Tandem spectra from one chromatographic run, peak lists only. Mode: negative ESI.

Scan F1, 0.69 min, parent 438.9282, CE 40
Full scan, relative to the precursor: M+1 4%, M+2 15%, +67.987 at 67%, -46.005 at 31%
<moz>78.9592 79.9576 88.0406 89.0245 94.9810 96.9698 124.0077 186.9393 208.9809 218.0109 270.9008 271.0049 303.7895 303.8081</moz>
<int>20 11 21 4 4 20 100 10 5 5 7 8 7 6</int>

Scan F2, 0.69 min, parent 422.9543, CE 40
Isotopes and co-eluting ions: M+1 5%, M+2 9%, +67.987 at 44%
<moz>78.9592 79.9576 80.9655 88.0405 96.9700 102.9570 124.0077 126.0039 130.0628 186.9397 208.9820 254.9277 271.0044 303.7914</moz>
<int>22 10 5 20 6 6 100 4 5 8 7 4 4 6</int>

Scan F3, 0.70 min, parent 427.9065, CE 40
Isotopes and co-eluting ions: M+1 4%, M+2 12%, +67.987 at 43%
<moz>78.9591 79.9575 88.0406 96.9699 112.9860 124.0077 130.0625 191.9952</moz>
<int>12 5 9 8 10 100 4 25</int>

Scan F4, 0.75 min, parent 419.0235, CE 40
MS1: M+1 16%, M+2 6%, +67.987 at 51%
<moz>88.0405 112.9860 124.0077 135.0317 208.9725 267.0738 303.7947 335.0611</moz>
<int>4 21 19 100 5 90 7 22</int>

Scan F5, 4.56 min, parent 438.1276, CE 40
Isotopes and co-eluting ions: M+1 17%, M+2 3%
<moz>61.9884</moz>
<int>100</int>

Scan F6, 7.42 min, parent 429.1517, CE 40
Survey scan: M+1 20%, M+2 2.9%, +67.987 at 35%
<moz>71.0140 192.1160 220.1474 221.1551 236.1058 293.1761 303.8015 304.0809 361.1649</moz>
<int>9 7 42 100 84 40 13 6 64</int>

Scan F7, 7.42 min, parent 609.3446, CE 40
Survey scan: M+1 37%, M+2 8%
<moz>71.0139 177.0927 192.1161 205.1239 220.1472 221.1551 231.1757 236.1058 275.1657 293.1764 609.3441</moz>
<int>9 5 10 6 73 100 6 88 6 17 57</int>

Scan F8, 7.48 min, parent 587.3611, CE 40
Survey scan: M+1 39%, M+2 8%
<moz>162.9261 215.1501 220.1472 220.9686 221.1551 236.1059 245.9241 258.0871 293.1763 303.7844 303.8056 414.7829 464.9363 466.1527</moz>
<int>13 10 51 10 100 78 10 14 91 11 25 10 9 11</int>

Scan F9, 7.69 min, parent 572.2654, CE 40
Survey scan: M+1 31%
<moz>78.9592 100.9421 140.0121 152.9962 178.1198 196.0380 279.2799 303.8040 328.8595 375.2188 413.8645 471.2528 501.8191 572.2640</moz>
<int>40 13 27 13 13 16 13 29 17 38 12 14 12 100</int>

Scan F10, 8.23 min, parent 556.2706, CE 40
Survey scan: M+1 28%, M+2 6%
<moz>59.0138 78.9592 140.0122 196.0385 204.0929 214.0490 218.9709 284.9713 303.8011 359.2248 527.1421 556.2698</moz>
<int>23 97 25 43 14 17 17 20 38 88 18 100</int>

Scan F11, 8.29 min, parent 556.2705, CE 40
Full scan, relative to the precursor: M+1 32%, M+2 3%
<moz>76.0562 78.9592 97.0298 140.0124 177.2017 196.0383 214.0499 303.7910 303.8083 328.6594 359.2238 369.4299 408.0402 556.2712</moz>
<int>17 100 19 22 18 26 30 25 39 19 80 20 26 59</int>

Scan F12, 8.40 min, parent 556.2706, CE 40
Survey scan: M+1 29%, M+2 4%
<moz>78.9591 140.0124 152.9966 153.0925 176.9697 196.0384 208.9784 214.0494 303.7969 359.2250 362.6631 391.9813 522.9380 556.2706</moz>
<int>83 35 22 26 16 27 34 26 34 56 17 18 16 100</int>

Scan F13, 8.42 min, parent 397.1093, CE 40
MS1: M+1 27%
<moz>97.8730 108.0219 112.9860 196.2080 208.9755 280.0112 303.7926 303.8103 313.1238 320.9856 341.1193 369.1133 394.3662 397.1090</moz>
<int>2 24 4 3 3 2 3 4 3 3 8 9 2 100</int>

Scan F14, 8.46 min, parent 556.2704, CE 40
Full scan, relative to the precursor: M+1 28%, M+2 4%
<moz>57.0345 69.0345 78.9591 133.8940 140.0120 152.9963 196.0381 214.0491 297.2236 303.7920 303.8089 359.2242 461.2019 556.2703</moz>
<int>12 15 78 11 22 15 33 15 12 18 15 55 12 100</int>

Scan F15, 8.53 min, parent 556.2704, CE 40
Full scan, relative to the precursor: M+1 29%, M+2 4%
<moz>78.9592 93.0599 140.0123 168.8038 196.0385 208.9767 214.0495 297.2235 303.7910 303.8076 359.2241 374.0919 515.9291 556.2692</moz>
<int>57 16 36 17 29 21 23 19 28 23 31 17 19 100</int>

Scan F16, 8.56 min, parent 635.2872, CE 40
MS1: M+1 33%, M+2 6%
<moz>69.0149 78.9592 96.9697 109.1434 152.9963 179.0487 208.9787 241.0126 241.0916 303.8041 319.2274 444.1003 549.4979 635.2861</moz>
<int>6 78 15 6 41 7 8 27 6 21 14 6 6 100</int>

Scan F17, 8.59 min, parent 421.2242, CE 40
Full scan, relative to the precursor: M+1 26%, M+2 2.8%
<moz>89.0247 134.0365 184.8769 208.9787 231.1903 242.8840 303.3216 303.7918 303.8082</moz>
<int>79 37 44 100 40 45 38 46 65</int>

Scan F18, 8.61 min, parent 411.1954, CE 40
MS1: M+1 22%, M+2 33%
<moz>112.9857 167.7962 187.1321 208.9808 283.3526 303.8023 346.8777 375.2241 391.2338 393.2329 395.0623</moz>
<int>30 19 23 36 22 48 20 27 31 100 25</int>

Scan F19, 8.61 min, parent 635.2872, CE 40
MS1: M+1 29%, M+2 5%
<moz>78.9591 96.9111 152.9962 241.0125 303.7990 315.0475 319.2286 508.8125 635.2849</moz>
<int>54 11 53 30 43 14 22 12 100</int>

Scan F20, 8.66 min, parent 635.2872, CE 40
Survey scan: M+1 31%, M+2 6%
<moz>56.8940 78.9592 96.9699 152.9962 167.1084 241.0125 279.9578 303.7986 315.0504 317.2052 319.2284 319.9749 394.9004 635.2868</moz>
<int>12 100 33 71 12 48 14 36 13 12 19 15 12 96</int>

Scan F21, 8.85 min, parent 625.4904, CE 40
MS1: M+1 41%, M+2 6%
<moz>112.0718 113.0975 157.0063 226.8889 293.2127 303.7907 303.8109 365.3186 499.4509 517.4595 599.6252</moz>
<int>4 9 4 4 100 10 9 5 4 6 5</int>

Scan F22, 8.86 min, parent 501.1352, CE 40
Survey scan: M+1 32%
<moz>87.0640 146.0828 183.0454 184.0532 208.9794 211.0406 212.0485 213.0557 234.8918 277.1229 303.7968 364.2910 379.0975 501.1349</moz>
<int>3 5 7 5 6 9 10 5 3 5 8 3 13 100</int>

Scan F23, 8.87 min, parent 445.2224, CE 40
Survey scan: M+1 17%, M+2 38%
<moz>54.9347 176.0650 208.9774 303.8012 409.2443 410.3225 441.2857</moz>
<int>37 42 77 100 52 33 36</int>

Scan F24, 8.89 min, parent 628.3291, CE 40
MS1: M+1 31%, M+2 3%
<moz>56.9152 78.9591 86.0595 97.1153 159.8510 208.9752 224.0698 295.2284 303.7905 303.8074 343.2284 476.7457 568.3062</moz>
<int>8 36 9 13 9 18 15 15 14 16 26 10 100</int>

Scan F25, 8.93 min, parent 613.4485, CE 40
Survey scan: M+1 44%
<moz>95.0505 171.1033 195.1394 208.9733 277.2169 295.2284 303.7973 317.2107 613.4481</moz>
<int>4 5 16 4 21 100 5 51 21</int>

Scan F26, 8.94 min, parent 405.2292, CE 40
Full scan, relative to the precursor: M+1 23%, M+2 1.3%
<moz>56.9284 92.8747 93.0295 127.0816 148.8074 165.8825 208.9745 303.7959 313.2579 331.2680 345.6632 359.2620</moz>
<int>11 8 9 8 11 11 16 17 11 100 12 10</int>

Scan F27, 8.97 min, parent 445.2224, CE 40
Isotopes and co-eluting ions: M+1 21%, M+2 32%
<moz>53.2300 53.6823 58.5580 59.4346 99.1628 101.4655 114.7862 120.1108 144.5879 208.9771 224.4224 276.3558 303.7991 337.4920</moz>
<int>35 38 34 30 35 33 34 34 34 100 38 33 72 36</int>

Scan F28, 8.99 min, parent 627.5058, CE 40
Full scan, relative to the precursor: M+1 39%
<moz>57.0087 78.9592 80.8860 171.1035 221.8790 277.2174 295.2285 303.8046 385.8491 458.5347 568.3065</moz>
<int>7 17 7 15 8 21 100 26 9 9 32</int>

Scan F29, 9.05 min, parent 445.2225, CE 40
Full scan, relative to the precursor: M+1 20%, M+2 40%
<moz>159.9953 176.9277 181.2107 232.1417 245.1368 303.7882 303.8058 308.1399 337.4160</moz>
<int>28 29 30 30 35 40 100 33 31</int>

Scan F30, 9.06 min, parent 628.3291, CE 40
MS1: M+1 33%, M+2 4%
<moz>73.0118 78.9592 141.0561 143.8789 163.1004 224.0708 295.2287 296.2310 303.7939 343.2290 357.7066 374.8203 419.3607 568.3058</moz>
<int>17 66 15 18 16 30 50 29 44 37 16 16 19 100</int>

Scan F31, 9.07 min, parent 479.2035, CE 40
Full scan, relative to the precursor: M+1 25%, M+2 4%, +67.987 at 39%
<moz>70.0975 112.9860 166.8850 178.8939 206.0561 208.9809 303.8008 312.6757 343.2289 347.3416 365.2117 411.2176</moz>
<int>9 100 9 8 11 14 25 10 29 10 10 25</int>

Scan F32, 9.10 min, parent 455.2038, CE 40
<moz>112.9859 319.2278 373.2246 387.2159 391.2350 409.2455</moz>
<int>20 7 14 8 100 64</int>

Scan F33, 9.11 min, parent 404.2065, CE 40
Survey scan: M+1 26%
<moz>61.9884 404.2064</moz>
<int>100 4</int>

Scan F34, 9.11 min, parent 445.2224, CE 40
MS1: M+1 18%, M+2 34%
<moz>79.8931 101.0499 102.9570 147.1333 208.9780 262.0834 303.7930 337.6715 340.2520 377.1885 409.2444 413.4098 413.7031</moz>
<int>18 20 100 22 39 20 26 24 19 32 25 22 23</int>

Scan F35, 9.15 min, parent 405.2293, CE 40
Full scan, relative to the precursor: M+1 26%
<moz>61.9884 76.9701 80.9651 235.2799 295.2461 303.8083 313.2575 331.2679 386.1266</moz>
<int>15 4 5 4 7 7 22 100 5</int>

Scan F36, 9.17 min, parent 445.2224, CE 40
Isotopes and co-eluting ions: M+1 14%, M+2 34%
<moz>53.0407 63.9275 96.9603 107.0455 132.9692 139.0754 208.9785 303.7922 303.8091 309.1739 328.6750 368.2413 421.1562</moz>
<int>41 34 42 33 40 44 70 60 46 100 38 37 39</int>

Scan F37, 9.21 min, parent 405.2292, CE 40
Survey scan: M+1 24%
<moz>59.0138 115.0403 171.0000 182.8340 190.1244 208.9806 295.2466 303.7909 303.8080 313.2580 331.2462 331.2680 394.7823</moz>
<int>4 4 4 4 4 7 9 7 5 11 7 100 5</int>

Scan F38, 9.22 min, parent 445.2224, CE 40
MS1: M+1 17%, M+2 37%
<moz>92.8628 144.9435 173.1017 208.9794 303.8034 311.1685 362.2551 391.2352</moz>
<int>41 48 48 96 100 49 52 72</int>

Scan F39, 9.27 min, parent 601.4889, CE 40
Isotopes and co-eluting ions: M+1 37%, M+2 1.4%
<moz>59.0139 208.9776 252.1393 269.2124 303.8047 309.1157 379.2331 404.8826 434.3453 445.7388 462.0813 483.8853 525.3297 587.1337</moz>
<int>34 10 4 100 13 4 5 5 5 5 5 4 5 5</int>

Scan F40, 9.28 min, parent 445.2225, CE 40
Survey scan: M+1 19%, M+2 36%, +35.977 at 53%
<moz>84.9823 101.9693 208.9744 303.7929 303.8098</moz>
<int>32 38 100 70 55</int>

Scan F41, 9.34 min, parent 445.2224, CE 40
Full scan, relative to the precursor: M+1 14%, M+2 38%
<moz>54.1098 56.2578 58.8390 59.8214 66.5026 81.6736 103.5672 118.3511 173.5097 208.9801 237.5964 303.8047</moz>
<int>45 49 48 49 46 44 45 49 54 59 51 100</int>

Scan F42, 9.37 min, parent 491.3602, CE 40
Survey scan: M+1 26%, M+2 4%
<moz>112.0074 113.1118 126.9288 162.0611 208.9812 303.7906 303.8064 315.7816 327.2288 357.1703 392.8187</moz>
<int>59 57 51 54 94 85 100 59 60 57 62</int>

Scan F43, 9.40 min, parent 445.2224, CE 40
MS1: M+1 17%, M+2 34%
<moz>96.9604 132.9208 173.0849 208.9715 208.9816 288.3476 303.7946 303.8138 380.6675 417.4471</moz>
<int>48 43 40 60 100 64 91 52 45 45</int>

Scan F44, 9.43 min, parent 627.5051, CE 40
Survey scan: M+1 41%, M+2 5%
<moz>59.0139 208.9767 295.2283 303.8004</moz>
<int>59 5 100 8</int>

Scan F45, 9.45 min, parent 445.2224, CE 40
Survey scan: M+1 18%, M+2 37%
<moz>66.9226 81.9521 82.1128 91.8661 128.0132 164.0715 303.8083 391.2351</moz>
<int>45 53 47 51 51 48 76 100</int>

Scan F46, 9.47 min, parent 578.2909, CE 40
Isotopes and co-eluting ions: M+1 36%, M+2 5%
<moz>78.9592 152.9963 208.9787 250.0486 283.2433 327.2335 578.2899</moz>
<int>26 100 6 11 13 36 25</int>

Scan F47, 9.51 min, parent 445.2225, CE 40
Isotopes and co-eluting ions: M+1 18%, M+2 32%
<moz>122.8519 249.9296 274.7287 295.6805 303.8020 391.2344</moz>
<int>23 24 27 33 100 37</int>

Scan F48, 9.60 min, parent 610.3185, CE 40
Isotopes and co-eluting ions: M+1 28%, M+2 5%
<moz>78.9592 95.0203 104.9076 142.0818 152.9965 171.0551 189.9377 208.9788 241.8005 303.8015 325.2198 448.8333 550.2930 558.2270</moz>
<int>98 22 24 23 100 23 23 43 24 57 34 23 47 24</int>

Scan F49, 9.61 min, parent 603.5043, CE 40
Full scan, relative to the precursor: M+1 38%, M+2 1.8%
<moz>59.0139 78.9592 152.9966 225.2229 271.2282 303.7923</moz>
<int>33 7 12 17 100 5</int>

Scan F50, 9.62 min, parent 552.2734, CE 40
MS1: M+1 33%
<moz>70.9035 78.9591 101.0106 151.1842 208.9778 283.2433 295.9438 303.7966 327.2339 338.7372 398.8694 419.4603 456.0549 552.2734</moz>
<int>29 47 31 29 89 37 30 100 75 34 32 33 32 47</int>

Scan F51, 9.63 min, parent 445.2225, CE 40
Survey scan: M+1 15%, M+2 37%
<moz>178.0855 208.9770 221.2574 303.8008 305.2701 391.2339 397.7259 404.0130</moz>
<int>42 65 40 100 41 76 45 38</int>

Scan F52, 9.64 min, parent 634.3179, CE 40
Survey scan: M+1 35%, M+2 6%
<moz>59.0138 78.9592 151.9776 152.9962 208.9742 208.9832 283.2439 303.7932 306.0758 327.2336 336.7796 479.0474 611.5121 634.3184</moz>
<int>11 78 8 74 12 11 35 18 17 88 9 9 9 100</int>

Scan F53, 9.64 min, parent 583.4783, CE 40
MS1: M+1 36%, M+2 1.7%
<moz>208.9762 251.2020 303.7940</moz>
<int>5 100 5</int>

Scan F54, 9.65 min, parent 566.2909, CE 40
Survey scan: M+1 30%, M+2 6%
<moz>78.9592 81.9638 101.0244 152.9963 208.9771 238.0491 283.2438 303.8040 327.2339 526.8288 566.2899</moz>
<int>91 22 20 96 54 20 34 43 100 25 83</int>

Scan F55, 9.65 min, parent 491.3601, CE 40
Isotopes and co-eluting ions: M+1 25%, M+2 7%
<moz>69.9150 208.9749 208.9843 208.9994 263.0809 282.9836 303.7935 318.9216 331.2658 399.7557</moz>
<int>55 76 92 81 75 64 100 74 68 71</int>

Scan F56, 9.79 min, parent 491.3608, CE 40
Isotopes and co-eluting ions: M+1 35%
<moz>69.0895 73.0799 94.0400 159.8811 204.9467 212.2647 263.0398 272.8896 279.1041 303.8002 350.8084 385.3239 434.9134 464.1890</moz>
<int>26 24 28 24 27 29 27 36 33 100 25 28 28 28</int>

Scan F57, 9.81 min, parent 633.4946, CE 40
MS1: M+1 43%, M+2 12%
<moz>59.0139 78.9592 112.9860 152.9960 203.1806 208.9813 217.8326 257.2277 301.2177 303.7979</moz>
<int>4 7 34 5 4 7 4 18 100 9</int>

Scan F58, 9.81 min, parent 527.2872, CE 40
<moz>59.0139 78.9591 140.0128 208.9765 303.2331 303.8041 329.2493 330.2528</moz>
<int>5 22 6 7 28 8 28 100</int>

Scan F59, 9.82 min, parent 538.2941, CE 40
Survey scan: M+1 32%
<moz>78.9591 99.9042 150.0093 152.9963 154.0281 208.9768 210.0542 283.2443 303.7988 327.2333 538.2933</moz>
<int>67 11 13 30 13 28 15 38 32 100 41</int>

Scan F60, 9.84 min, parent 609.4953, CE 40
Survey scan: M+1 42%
<moz>152.9962 277.2177</moz>
<int>5 100</int>

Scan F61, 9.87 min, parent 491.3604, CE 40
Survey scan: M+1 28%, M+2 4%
<moz>50.0046 50.0535 56.0311 107.0626 162.1854 167.0381 199.1960 208.9790 232.8873 267.2341 283.1111 284.1142 285.1162 303.7959</moz>
<int>9 10 9 10 10 10 10 22 10 31 51 100 80 23</int>

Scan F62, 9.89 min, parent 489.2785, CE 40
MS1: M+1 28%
<moz>267.0792 283.1110</moz>
<int>8 100</int>

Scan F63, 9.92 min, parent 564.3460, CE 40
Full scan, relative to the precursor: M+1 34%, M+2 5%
<moz>78.9592 96.9698 152.9963 208.9793 224.0704 239.2388 279.2335 303.7956 504.3105 564.3453</moz>
<int>63 5 20 3 3 5 41 4 16 100</int>

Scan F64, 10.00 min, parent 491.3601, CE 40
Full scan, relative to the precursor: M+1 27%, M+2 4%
<moz>78.9593 109.0176 114.9987 208.9736 208.9832 220.2230 255.8907 256.9714 283.1110 284.1147 285.1175 303.8045 363.2247 450.4147</moz>
<int>38 20 20 29 31 21 23 24 28 100 62 47 24 25</int>

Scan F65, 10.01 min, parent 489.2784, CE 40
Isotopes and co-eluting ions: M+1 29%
<moz>267.0795 283.1110</moz>
<int>7 100</int>

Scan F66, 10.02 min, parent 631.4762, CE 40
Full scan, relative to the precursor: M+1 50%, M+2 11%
<moz>59.0139 82.9408 152.9962 253.2545 283.2440 299.2595 303.2337 303.8039 304.2374 327.2333 410.4959 431.9016</moz>
<int>28 16 18 30 31 100 70 66 35 45 20 18</int>

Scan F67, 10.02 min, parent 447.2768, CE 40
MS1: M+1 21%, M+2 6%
<moz>64.0471 78.9591 94.8748 143.1286 208.9757 303.8084 357.8335 383.8962 437.0558</moz>
<int>55 85 52 56 92 100 55 52 66</int>

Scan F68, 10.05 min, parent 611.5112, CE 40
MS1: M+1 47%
<moz>279.2333</moz>
<int>100</int>

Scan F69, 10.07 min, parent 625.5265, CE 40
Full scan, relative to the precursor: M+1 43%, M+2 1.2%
<moz>279.2335</moz>
<int>100</int>

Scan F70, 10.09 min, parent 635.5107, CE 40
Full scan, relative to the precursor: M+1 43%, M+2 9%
<moz>78.9591 112.9859 113.9895 129.0563 152.9964 208.9811 259.2440 283.2654 303.2336 303.8045 327.2337</moz>
<int>9 53 6 7 5 4 4 4 100 5 5</int>

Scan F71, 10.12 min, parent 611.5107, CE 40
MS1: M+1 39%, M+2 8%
<moz>279.2335</moz>
<int>100</int>

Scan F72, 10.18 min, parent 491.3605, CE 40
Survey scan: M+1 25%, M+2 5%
<moz>57.9815 62.9162 141.8957 208.9796 219.1705 293.7375 303.7881 303.8055</moz>
<int>39 41 43 100 46 40 60 80</int>

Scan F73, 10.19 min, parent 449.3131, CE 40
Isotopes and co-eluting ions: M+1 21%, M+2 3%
<moz>78.9593 96.9605 216.8832 222.2240 303.7902 303.8105 388.8693</moz>
<int>82 56 44 48 91 100 50</int>

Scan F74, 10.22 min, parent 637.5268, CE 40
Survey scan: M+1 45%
<moz>305.2494</moz>
<int>100</int>

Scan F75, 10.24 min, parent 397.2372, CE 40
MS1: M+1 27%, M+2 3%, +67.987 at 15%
<moz>59.0139 64.9425 134.8720 169.1700 192.1960 208.9767 233.8679 264.7724 276.3086 285.2596 303.8075 329.2493 378.8997 397.2371</moz>
<int>6 6 7 8 7 19 7 7 6 29 13 100 7 45</int>

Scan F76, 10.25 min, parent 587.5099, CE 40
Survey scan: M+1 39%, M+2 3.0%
<moz>255.2336</moz>
<int>100</int>

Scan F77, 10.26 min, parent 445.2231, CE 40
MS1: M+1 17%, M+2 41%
<moz>51.9412 63.9807 85.1071 88.9138 208.9754 303.7932 303.8106 386.6618 391.2347</moz>
<int>42 43 43 43 88 100 55 50 68</int>

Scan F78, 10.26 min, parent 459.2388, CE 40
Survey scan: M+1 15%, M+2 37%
<moz>62.9902 112.9860 125.0848 153.0368 208.9787 243.1977 255.2339 303.7916 303.8080 323.2211 359.1697 373.1853 395.2336 436.9804</moz>
<int>11 45 12 11 23 13 31 15 16 34 28 100 13 11</int>

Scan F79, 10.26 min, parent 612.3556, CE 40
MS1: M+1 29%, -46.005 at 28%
<moz>78.9592 152.9963 208.9788 238.0496 279.2326 280.2379 283.2649 303.8035 522.3217 612.3554</moz>
<int>29 32 4 8 9 5 100 4 19 20</int>

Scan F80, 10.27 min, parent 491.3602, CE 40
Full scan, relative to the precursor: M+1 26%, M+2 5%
<moz>75.8997 78.9592 148.9363 196.0377 208.9796 266.2570 294.0781 295.2653 303.7936 423.0739 451.7147</moz>
<int>14 100 16 19 41 19 17 85 26 16 17</int>

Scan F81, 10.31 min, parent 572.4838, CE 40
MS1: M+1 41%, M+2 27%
<moz>78.9592 83.0504 92.0095 109.1456 127.0405 208.9763 235.1042 303.7883 303.8056 376.4186 391.9098 485.4543</moz>
<int>100 50 33 39 42 58 41 48 58 37 37 40</int>

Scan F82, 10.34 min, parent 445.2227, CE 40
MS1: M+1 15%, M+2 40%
<moz>53.9316 67.9213 75.9309 89.0655 208.9801 290.7910 303.8041 312.0684</moz>
<int>49 44 44 42 83 47 100 43</int>

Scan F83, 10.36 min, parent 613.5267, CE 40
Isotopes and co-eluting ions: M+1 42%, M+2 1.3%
<moz>281.2491</moz>
<int>100</int>

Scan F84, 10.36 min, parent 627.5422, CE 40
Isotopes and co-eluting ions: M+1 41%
<moz>281.2491</moz>
<int>100</int>

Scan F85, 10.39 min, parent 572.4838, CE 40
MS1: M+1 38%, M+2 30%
<moz>75.0159 208.9778 303.8066 351.7900</moz>
<int>64 100 77 58</int>

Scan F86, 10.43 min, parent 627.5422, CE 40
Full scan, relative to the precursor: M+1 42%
<moz>83.9256 95.0510 112.8765 121.1124 169.0437 208.9763 277.7342 281.2491 303.8054 333.0422 388.8287 561.7484</moz>
<int>8 8 8 8 8 25 10 100 15 8 9 9</int>

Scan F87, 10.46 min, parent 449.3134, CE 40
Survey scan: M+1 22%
<moz>66.9964 89.8917 114.8988 143.1305 185.0258 187.0097 208.9823 297.8959 303.7971 391.3935 422.2667</moz>
<int>37 36 39 39 42 39 53 41 100 39 43</int>

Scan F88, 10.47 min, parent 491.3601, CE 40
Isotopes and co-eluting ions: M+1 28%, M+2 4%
<moz>61.9204 88.9296 92.8670 113.0040 182.9150 208.9738 208.9835 303.7884 303.8052 305.3707 375.8976</moz>
<int>52 51 48 50 59 94 100 79 99 55 56</int>

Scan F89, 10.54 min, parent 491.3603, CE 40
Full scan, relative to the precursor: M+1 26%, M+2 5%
<moz>99.9455 113.8434 205.8299 208.9783 263.2887 303.8057 317.3075 334.8071 379.0326 480.2155</moz>
<int>41 46 48 100 53 83 53 45 55 50</int>

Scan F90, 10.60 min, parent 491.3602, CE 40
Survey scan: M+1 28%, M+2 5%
<moz>87.9177 145.0753 178.8940 208.9807 232.8022 303.7921 303.8101</moz>
<int>42 41 47 100 42 89 50</int>

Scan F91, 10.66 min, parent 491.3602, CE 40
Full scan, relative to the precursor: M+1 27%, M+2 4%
<moz>53.9687 81.8664 109.8875 153.1160 208.7530 208.9797 208.9918 245.1499 303.8006 352.1651 370.3395</moz>
<int>27 29 33 27 28 100 35 34 93 31 32</int>

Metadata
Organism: Homo sapiens
Acquired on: Thermo Q Exactive HF-X Orbitrap
Preparation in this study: Cells extracted with methanol:acetonitrile:water (2:2:1), dried, reconstituted in 50% methanol; UPLC BEH C18, positive and negative ESI, Q Exactive HF-X, full scan 70-1050 m/z with data-dependent MS/MS.
Sample: treatment: untreated control; method: reversed phase C18, negative mode; material: monocytes (cultured cells); sample source: Cultured cells; chromatography: Reversed phase; ACQUITY UPLC BEH C18 (100 x 2.1mm,1.7um)
Dataset: Lactate activates trained immunity by fueling the tricarboxylic acid cycle and regulating histone lactylation
